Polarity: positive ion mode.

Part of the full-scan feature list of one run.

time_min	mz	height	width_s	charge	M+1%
5.17	771.228	3.6e2	4	-	-
5.23	353.087	2.9e2	6	-	-
5.26	859.199	4.9e2	4	1	38
5.29	495.148	4.3e2	4	-	-
5.30	493.126	4.6e3	5	-	-
5.30	494.139	1.5e3	3	-	-
5.30	985.272	1.4e3	3	1	46
5.30	1038.186	1.5e2	3	-	-
5.50	832.243	1.9e2	4	-	-
5.52	493.137	5.7e2	5	-	-
5.52	745.210	1.6e2	4	-	-
5.53	719.228	5.2e2	4	1	38
5.54	689.216	9.3e2	4	1	39
5.68	801.236	3.8e2	4	-	-
5.71	111.023	1.0e2	46	-	-
5.72	689.218	9.1e2	4	1	32
5.80	411.047	2.7e2	5	1	18
6.03	111.022	1.1e2	11	-	-
6.05	433.248	2.8e2	5	-	-
6.05	271.195	1.9e2	4	-	-
6.06	473.240	2.2e2	4	-	-
6.12	689.214	1.7e2	5	-	-
6.27	473.242	3.6e2	4	-	-
6.27	271.193	2.5e2	5	-	-
6.27	504.173	2.1e2	3	1	28
6.27	451.260	2.0e2	5	-	-
6.41	801.231	3.2e2	4	1	34
6.41	873.196	1.1e2	4	-	-
6.42	761.238	8.6e2	4	1	40
6.42	557.172	3.9e2	4	-	-
6.49	130.970	1.1e2	51	-	-
6.54	158.965	2.8e2	128	-	-
6.80	130.971	1.1e2	35	-	-
6.99	186.964	1.1e2	8	-	-
7.08	331.086	1.8e2	7	-	-
7.26	130.970	1.1e2	16	-	-
7.33	111.022	1.4e2	82	-	-
7.69	179.145	3.8e2	5	1	16
7.69	482.241	1.6e2	5	-	-
7.71	161.136	1.9e2	6	-	-
7.89	130.971	1.1e2	16	-	-
7.94	567.324	1.4e2	6	-	-
8.26	158.965	3.1e2	256	-	-
8.26	186.963	1.0e2	10	-	-
8.60	186.961	1.1e2	6	-	-
8.65	130.972	1.1e2	29	-	-
8.79	186.962	1.1e2	16	-	-
8.96	130.971	1.1e2	25	-	-
9.05	387.184	5.3e2	14	1	24
9.06	466.228	1.3e2	6	1	27
9.06	388.196	1.2e2	5	-	-
9.07	409.167	3.4e2	15	1	25
9.17	432.246	1.1e2	10	-	-
9.18	418.224	2.2e2	14	-	-
9.20	466.232	1.2e2	5	-	-
9.92	158.963	2.4e2	5	-	-
10.13	112.018	1.1e2	10	-	-
11.15	112.018	1.5e2	60	-	-
11.31	112.020	1.3e2	3	-	-
12.09	158.966	1.1e2	12	-	-
12.22	401.292	1.0e2	8	-	-
12.83	184.989	1.3e2	12	-	-
13.02	112.018	2.2e2	113	-	-
13.05	184.989	1.2e2	4	-	-
13.12	182.971	1.3e2	11	-	-
13.19	223.994	1.2e2	20	-	-
13.20	182.967	1.1e2	5	-	-
13.26	184.993	1.6e2	4	-	-
13.41	182.968	1.1e2	4	-	-
13.55	182.970	1.3e2	4	-	-
13.60	184.990	1.6e2	3	-	-
13.61	182.970	1.3e2	4	-	-
13.63	223.992	1.3e2	7	-	-
13.70	184.988	1.5e2	6	-	-
13.78	223.993	1.4e2	12	-	-
13.80	182.970	1.3e2	9	-	-
14.04	223.991	1.4e2	11	-	-
14.07	184.991	1.8e2	27	-	-
14.12	182.971	1.4e2	4	-	-
14.26	733.458	2.3e2	7	-	-
14.26	184.992	1.7e2	4	-	-
14.27	223.991	1.4e2	5	-	-
14.43	223.991	1.4e2	10	-	-
14.51	182.968	1.2e2	13	-	-
14.54	184.991	1.8e2	16	-	-
14.60	184.988	1.6e2	5	-	-
14.70	184.991	1.7e2	10	-	-
14.70	182.965	1.2e2	5	-	-
14.74	223.994	1.3e2	4	-	-
14.90	182.966	1.6e2	4	-	-
14.94	143.966	1.1e2	3	-	-
14.95	186.984	1.1e2	6	-	-
14.98	536.513	1.1e2	3	-	-
15.01	223.994	1.9e2	15	-	-
15.04	536.524	1.2e2	4	-	-
15.09	182.972	2.1e2	5	-	-
15.10	143.966	1.4e2	10	-	-
15.10	186.985	1.3e2	10	-	-
15.12	139.992	1.3e2	16	-	-
15.14	111.017	1.1e3	62	-	-
